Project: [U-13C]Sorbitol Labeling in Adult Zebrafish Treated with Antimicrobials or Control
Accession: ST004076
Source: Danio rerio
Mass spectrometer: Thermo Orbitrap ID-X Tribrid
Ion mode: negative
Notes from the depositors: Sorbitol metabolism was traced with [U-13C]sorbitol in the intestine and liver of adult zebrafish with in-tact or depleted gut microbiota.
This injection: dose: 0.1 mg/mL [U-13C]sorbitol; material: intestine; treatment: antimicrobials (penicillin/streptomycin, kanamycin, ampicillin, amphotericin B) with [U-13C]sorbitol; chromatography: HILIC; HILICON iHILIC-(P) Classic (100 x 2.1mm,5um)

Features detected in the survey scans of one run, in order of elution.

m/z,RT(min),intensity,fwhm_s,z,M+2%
181.009,10.55,4.0e3,12,-,-
146.966,10.56,1.0e5,14,-,-
156.991,10.56,2.3e4,70,1,-
120.038,10.56,2.1e4,8,-,-
147.946,10.56,9.8e3,54,-,-
202.079,10.56,7.3e3,32,-,-
143.021,10.56,6.6e3,53,-,-
232.130,10.57,1.1e4,7,-,-
269.089,10.57,7.4e3,8,-,-
223.020,10.57,6.7e3,15,-,-
174.957,10.58,1.4e5,39,-,-
293.176,10.58,1.3e4,45,-,-
78.959,10.59,7.5e4,2,-,-
89.024,10.61,1.1e5,2,-,-
247.048,10.63,5.3e3,14,1,-
335.012,10.63,4.1e3,13,-,-
171.002,10.64,9.8e3,4,-,-
253.010,10.65,2.6e4,10,-,-
174.016,10.66,3.0e4,8,-,-
199.969,10.66,2.4e4,9,-,-
365.002,10.67,7.7e3,9,1,-
167.035,10.68,2.4e4,8,1,-
99.007,10.68,5.6e3,2,-,-
343.021,10.69,4.4e4,6,1,2
96.970,10.69,1.4e4,25,-,-
88.041,10.69,4.6e3,5,-,-
234.002,10.70,1.3e4,8,-,-
205.035,10.70,4.1e3,7,-,-
301.023,10.70,4.1e3,6,-,-
171.010,10.71,3.9e4,7,-,-
125.900,10.71,3.7e4,4,-,-
141.020,10.71,2.5e4,22,-,-
171.012,10.71,9.3e3,8,-,-
73.030,10.73,6.9e4,4,-,-
78.959,10.74,1.4e5,4,-,-
193.035,10.75,2.7e4,25,1,-
89.025,10.76,1.0e5,5,-,-
96.970,10.76,1.2e4,4,-,-
216.135,10.76,5.9e3,12,-,-
121.031,10.77,4.4e3,5,-,-
99.008,10.78,1.1e4,5,1,-
89.025,10.79,1.1e5,3,1,-
146.966,10.80,4.6e4,16,-,-
125.900,10.80,4.0e4,4,-,-
154.014,10.82,4.0e3,8,-,-
547.122,10.83,1.1e4,9,1,-
141.014,10.83,6.1e3,5,-,-
211.033,10.83,5.4e3,7,-,-
487.100,10.83,4.7e3,8,1,-
189.052,10.84,3.3e4,7,1,3
114.936,10.85,2.2e4,20,-,-
124.017,10.85,7.6e3,8,-,-
172.044,10.85,4.2e3,8,-,-
78.959,10.86,9.0e4,2,-,-
118.023,10.86,7.8e4,8,1,1
89.025,10.87,1.1e5,4,-,-
99.009,10.87,2.9e4,5,-,-
96.970,10.87,9.8e3,5,-,-
68.996,10.88,8.7e3,4,-,-
88.041,10.88,4.1e3,4,-,-
101.025,10.89,4.9e3,7,-,-
157.124,10.89,4.8e3,6,-,-
201.997,10.90,4.4e3,12,-,-
125.900,10.91,3.4e4,10,-,-
99.009,10.91,1.8e4,5,1,-
117.023,10.91,1.1e4,9,-,-
141.020,10.92,1.6e4,23,-,-
116.935,10.92,5.1e3,11,-,-
119.037,10.93,7.7e3,12,-,-
89.025,10.94,1.1e5,3,-,-
94.981,10.94,3.4e4,5,-,-
171.042,10.95,8.5e3,5,-,-
73.030,10.96,1.2e5,5,-,-
141.020,10.96,1.7e4,16,-,-
141.021,10.96,1.3e4,8,-,-
99.009,10.96,1.3e4,3,-,-
281.031,10.96,7.7e3,6,-,-
142.016,10.96,4.3e3,8,-,-
103.040,10.97,2.1e4,10,-,-
222.015,10.97,1.6e4,8,-,-
239.036,10.97,5.7e3,9,-,-
303.013,10.97,4.2e3,6,-,-
229.012,10.98,3.1e4,7,1,-
239.034,10.98,7.3e3,8,-,-
116.072,10.98,5.7e3,8,-,-
156.947,10.98,5.6e3,4,-,-
89.025,11.00,1.0e5,4,-,-
131.035,11.00,3.1e4,7,-,-
157.125,11.00,4.9e3,7,-,-
174.041,11.01,5.2e4,4,1,-
168.991,11.02,2.6e4,6,1,-
300.049,11.02,2.0e4,19,1,-
245.125,11.02,1.6e4,9,1,-
237.989,11.02,1.3e4,7,-,-
174.042,11.04,9.8e3,7,-,-
120.039,11.04,4.1e3,3,-,-
73.030,11.05,2.5e4,2,-,-
217.119,11.05,8.5e3,12,1,-
140.917,11.05,7.7e3,8,-,-
141.013,11.05,7.4e3,4,-,-
168.992,11.05,4.4e3,5,-,-
142.021,11.06,1.4e4,4,-,-
131.036,11.06,4.8e3,3,-,-
217.121,11.07,6.7e3,11,-,-
103.041,11.07,5.5e3,3,-,-
140.919,11.07,4.1e3,7,-,-
178.973,11.08,8.8e4,15,-,-
216.928,11.10,1.8e4,10,-,-
216.930,11.11,1.1e4,11,-,-
174.948,11.11,8.0e3,16,-,-
412.883,11.11,7.0e3,13,-,-
98.974,11.12,3.1e4,9,-,-
390.901,11.12,1.8e4,7,-,-
314.906,11.12,1.1e4,12,-,-
78.961,11.13,3.9e4,11,-,-
445.018,11.13,2.9e4,7,1,-
198.918,11.13,5.7e3,10,-,-
272.934,11.13,5.2e3,16,-,-
80.963,11.14,4.2e3,13,-,-
174.947,11.16,1.5e4,14,-,-
97.000,11.16,4.1e3,4,-,-
140.013,11.17,6.2e3,4,-,-
96.977,11.17,4.1e3,6,-,-
281.045,11.19,4.2e3,8,-,-
114.937,11.21,5.1e3,4,-,-
68.996,11.21,4.7e3,6,-,-
162.983,11.23,1.4e4,4,-,-
99.007,11.24,4.1e3,2,-,-
156.992,11.25,7.5e3,2,-,-
120.038,11.26,7.9e3,4,-,-
89.025,11.27,1.0e5,8,-,-
159.965,11.27,5.5e3,13,-,-
116.072,11.27,4.0e3,7,-,-
182.013,11.28,1.1e4,7,-,-
141.013,11.28,6.5e3,4,-,-
356.104,11.28,6.0e3,11,-,-
89.025,11.29,1.1e5,2,-,-
120.038,11.30,1.3e4,5,-,-
134.047,11.31,5.5e3,10,-,-
141.019,11.32,1.8e4,20,-,-
162.982,11.34,2.3e4,7,-,-
246.073,11.34,4.8e3,9,-,-
161.045,11.36,5.8e3,10,-,-
112.052,11.36,5.5e3,5,-,-
154.062,11.36,4.2e3,22,-,-
121.031,11.38,4.4e3,16,-,-
125.900,11.39,4.1e4,2,1,-
260.975,11.40,4.6e3,18,-,-
89.025,11.41,1.2e5,6,-,-
114.936,11.41,2.5e4,11,1,-
132.868,11.42,5.9e3,39,-,-
146.966,11.44,5.8e4,10,-,-
73.029,11.44,2.9e4,52,-,-
155.002,11.45,1.2e5,14,-,-
114.936,11.45,2.6e4,2,1,-
157.123,11.46,1.4e4,54,-,-
128.035,11.46,9.5e3,22,-,-
94.981,11.47,5.5e4,14,-,-
141.020,11.47,2.5e4,18,-,-
162.982,11.48,2.8e4,19,-,-
114.936,11.48,2.4e4,10,-,-
88.040,11.48,9.7e3,41,-,-
229.012,11.49,6.2e4,11,1,-
248.973,11.49,7.5e3,55,-,-
156.946,11.51,1.1e4,22,-,-
182.989,11.52,9.5e4,30,1,-
125.900,11.52,3.9e4,8,-,-
75.009,11.52,7.5e3,50,-,-
255.075,11.52,4.9e3,10,-,-
123.902,11.53,1.0e5,31,-,-
558.064,11.53,5.9e4,8,1,4
75.009,11.54,5.3e3,7,-,-
89.025,11.55,1.1e5,2,-,-
322.044,11.57,1.7e4,10,1,-
129.019,11.57,8.3e3,8,-,-
314.013,11.57,4.5e3,8,-,-
147.030,11.58,1.3e5,8,1,-
177.040,11.58,9.8e3,8,1,-
78.960,11.58,5.9e3,13,-,-
210.032,11.58,5.0e3,2,-,-
151.043,11.58,4.2e3,28,-,-
210.033,11.59,5.8e3,7,-,-
221.060,11.60,1.1e4,9,1,-
443.046,11.60,4.2e3,5,-,-
192.018,11.61,8.0e4,7,-,-
232.010,11.61,4.4e4,6,1,-
125.900,11.62,3.9e4,7,-,-
120.981,11.62,1.0e4,7,-,-
421.064,11.63,8.4e3,6,1,-
67.342,11.66,9.3e3,2,-,-
141.013,11.66,6.7e3,5,-,-
201.027,11.67,4.0e3,10,-,-
120.038,11.68,2.0e4,7,1,-
445.053,11.69,2.6e4,6,1,5
67.343,11.69,2.1e4,6,-,-
303.035,11.70,8.0e4,5,1,-
628.056,11.70,2.9e4,7,1,-
609.084,11.70,2.5e4,7,1,7
67.342,11.70,1.8e4,7,-,-
283.264,11.70,9.8e3,47,-,-
111.020,11.70,5.7e3,21,-,-
143.035,11.71,6.3e3,49,-,-
306.076,11.71,4.3e3,36,-,-
89.025,11.72,1.0e5,4,-,-
293.176,11.73,1.2e4,49,-,-
241.011,11.73,5.4e3,9,-,-
203.104,11.76,4.3e4,6,1,-
255.233,11.76,2.7e4,48,1,-
202.079,11.76,8.6e3,43,-,-
111.020,11.76,5.2e3,10,-,-
162.982,11.77,2.8e4,12,-,-
89.025,11.79,1.2e5,2,-,-
125.900,11.79,3.9e4,13,-,-
67.343,11.80,4.1e3,3,-,-
78.959,11.81,9.2e4,13,-,-
141.013,11.82,7.3e3,5,-,-
243.011,11.82,5.0e3,14,-,-
101.024,11.84,1.4e5,5,-,-
85.029,11.84,5.3e3,9,-,-
145.018,11.84,4.6e3,6,-,-
141.020,11.85,2.8e4,9,-,-
265.042,11.85,2.3e4,8,-,-
89.024,11.87,1.2e5,2,-,-
121.031,11.88,5.6e3,20,-,-
261.007,11.88,5.3e3,12,-,-
217.003,11.89,3.7e4,45,-,-
162.982,11.89,3.1e4,2,-,-
141.020,11.89,1.9e4,24,-,-
202.119,11.89,5.7e3,11,-,-
448.004,11.90,1.3e4,10,1,-
156.946,11.90,1.2e4,20,-,-
103.040,11.91,2.8e4,44,-,-
83.025,11.91,1.6e4,19,-,-
112.052,11.91,1.3e4,50,1,-
201.025,11.91,9.3e3,48,-,-
123.902,11.92,1.0e5,14,-,-
68.996,11.92,3.5e4,27,-,-
114.936,11.92,2.8e4,20,-,-
98.025,11.92,4.4e3,13,-,-
87.009,11.93,9.2e3,49,-,-
143.107,11.93,4.0e3,48,-,-
117.019,11.94,1.8e4,16,1,-
125.900,11.95,4.3e4,10,1,-
156.991,11.95,2.2e4,19,-,-
89.024,11.96,1.2e5,3,-,-
163.025,11.97,1.4e5,8,1,-
123.902,11.97,9.2e4,5,-,-
155.002,11.98,1.2e5,108,1,-
78.959,11.98,4.8e4,8,-,-
68.996,11.98,3.6e4,5,-,-
112.052,11.98,1.1e4,4,-,-
288.131,11.98,1.0e4,10,1,-
130.087,11.99,2.6e4,54,1,-
89.024,12.00,1.2e5,5,-,-
99.006,12.00,3.1e4,18,-,-
156.946,12.00,1.3e4,10,-,-
399.046,12.00,4.6e3,8,-,-
146.966,12.01,7.8e4,8,-,-
125.900,12.01,3.4e4,5,-,-
242.114,12.01,7.0e3,8,1,-
260.125,12.02,2.6e4,8,1,-
96.970,12.04,1.1e5,5,-,-
125.900,12.06,3.3e4,5,-,-
89.025,12.07,1.2e5,10,1,-
133.007,12.10,5.0e3,2,-,-
73.030,12.11,4.3e3,5,-,-
217.992,12.12,5.4e3,12,-,-
71.014,12.14,2.0e4,6,-,-
116.007,12.14,5.6e3,10,-,-
289.034,12.15,1.0e5,8,1,1
217.005,12.15,9.0e3,5,-,-
99.007,12.16,9.0e3,3,-,-
120.038,12.19,8.0e3,5,-,-
125.900,12.20,3.1e4,4,-,-
162.984,12.20,7.5e3,5,-,-
260.127,12.21,6.2e3,5,-,-
118.993,12.21,6.0e3,4,-,-
120.039,12.25,6.2e3,3,-,-
96.970,12.26,8.0e4,2,-,-
384.033,12.26,6.5e3,8,-,-
125.900,12.27,3.4e4,4,-,-
96.970,12.28,8.9e4,17,-,-
141.019,12.30,2.8e4,7,1,-
125.900,12.32,4.2e4,7,-,-
120.038,12.33,1.8e4,8,-,-
165.019,12.33,6.5e3,15,-,-
78.959,12.34,2.6e4,10,-,-
101.025,12.35,6.1e3,4,-,-
71.014,12.38,2.1e4,6,-,-
89.024,12.40,1.2e5,2,-,-
125.900,12.42,3.9e4,2,-,-
94.981,12.43,6.2e4,12,-,-
115.006,12.43,4.5e3,8,-,-
89.025,12.44,1.3e5,11,-,-
117.019,12.44,1.4e4,17,-,-
112.052,12.45,1.3e4,61,-,-
78.959,12.46,2.9e4,6,-,-
89.024,12.46,1.2e5,5,-,-
118.993,12.46,1.1e4,55,-,-
146.966,12.48,1.2e5,23,-,-
125.900,12.48,4.4e4,5,-,-
143.991,12.49,8.4e3,20,-,-
116.928,12.49,4.1e3,25,-,-
87.009,12.49,4.0e3,3,-,-
141.020,12.50,2.6e4,22,-,-
101.061,12.50,5.0e3,61,-,-
68.996,12.51,4.2e4,21,-,-
78.959,12.51,2.3e4,2,-,-
87.009,12.51,9.3e3,37,-,-
181.009,12.51,7.4e3,57,-,-
89.025,12.53,1.2e5,2,-,-
123.902,12.53,9.2e4,4,-,-
143.021,12.53,7.6e3,36,-,-
121.029,12.53,6.3e3,39,-,-
207.014,12.53,4.8e3,10,-,-
125.900,12.54,3.5e4,6,-,-
121.031,12.54,5.3e3,17,-,-
88.041,12.54,4.8e3,6,-,-
246.981,12.55,5.2e3,18,-,-
96.970,12.56,7.5e4,4,-,-
142.020,12.57,6.1e4,120,-,-
135.030,12.57,1.2e4,11,1,-
288.083,12.57,7.8e3,16,1,-
130.087,12.58,2.8e4,53,-,-
142.996,12.58,4.1e3,61,-,-
115.040,12.59,5.2e3,43,-,-
243.011,12.59,4.6e3,7,1,-
101.025,12.60,6.0e3,4,-,-
243.009,12.63,8.3e3,61,1,-
259.029,12.63,4.3e3,6,-,-
89.024,12.64,1.2e5,5,-,-
120.038,12.64,2.6e4,20,-,-
152.986,12.64,4.7e3,8,-,-
162.982,12.66,3.4e4,31,-,-
103.040,12.66,2.8e4,31,-,-
341.025,12.66,1.1e4,8,-,-
125.900,12.67,3.9e4,7,-,-
96.970,12.68,8.2e4,5,-,-
447.063,12.68,8.2e3,8,1,-
587.029,12.68,6.1e3,11,-,-
425.081,12.69,1.3e5,7,1,6
565.048,12.69,9.2e4,8,1,5
88.004,12.73,5.7e3,30,-,-
68.996,12.74,3.5e4,3,-,-
89.025,12.75,1.3e5,7,-,-
125.900,12.76,4.1e4,10,-,-
149.944,12.76,5.2e3,65,-,-
78.959,12.77,2.3e4,13,-,-
121.031,12.77,6.4e3,17,-,-
141.012,12.77,5.0e3,5,-,-
89.024,12.78,1.2e5,4,-,-
247.166,12.78,4.3e3,9,-,-
88.040,12.79,1.2e4,60,-,-
127.015,12.79,5.4e3,61,-,-
125.900,12.81,3.3e4,6,-,-
75.009,12.81,6.9e3,4,-,-
270.101,12.81,6.0e3,49,-,-
141.020,12.82,2.2e4,12,-,-
116.072,12.82,1.6e4,61,-,-
202.079,12.84,8.0e3,60,-,-
132.868,12.84,6.7e3,54,-,-
117.019,12.85,1.4e4,32,-,-
87.009,12.85,9.5e3,2,-,-
121.031,12.85,6.8e3,16,-,-
99.006,12.87,5.1e4,31,-,-
246.981,12.87,5.4e3,25,-,-
124.040,12.87,4.4e3,60,-,-
75.009,12.88,9.1e3,45,-,-
146.966,12.89,1.3e5,25,-,-
78.959,12.90,2.0e4,11,-,-
204.970,12.90,6.4e3,23,-,-
89.024,12.91,1.2e5,10,1,-
141.013,12.91,6.4e3,4,-,-
129.056,12.91,6.1e3,63,-,-
223.020,12.92,8.2e3,59,-,-
125.900,12.94,3.9e4,4,-,-
196.938,12.94,9.6e3,55,-,-
157.123,12.95,1.2e4,31,-,-
278.943,12.95,4.6e3,5,-,-
99.020,12.95,4.4e3,57,-,-
128.035,12.96,8.5e3,64,-,-
127.897,13.00,7.9e3,63,-,-
114.936,13.01,3.6e4,37,-,-
87.009,13.01,9.2e3,24,-,-
68.996,13.02,4.5e4,34,-,-
125.900,13.02,4.0e4,4,-,-
103.040,13.02,3.2e4,31,-,-
76.970,13.03,4.8e3,31,-,-
402.995,13.04,1.5e4,9,1,-
143.991,13.04,8.6e3,25,-,-
278.941,13.04,6.0e3,23,-,-
146.024,13.04,4.1e3,64,-,-
162.982,13.05,3.3e4,32,-,-
156.946,13.05,2.3e4,48,-,-
131.035,13.05,7.4e3,57,-,-
115.040,13.05,5.0e3,17,-,-
94.981,13.06,7.1e4,33,-,-
248.974,13.06,5.0e3,4,-,-
120.038,13.07,2.3e4,14,-,-
82.041,13.07,4.1e3,6,-,-
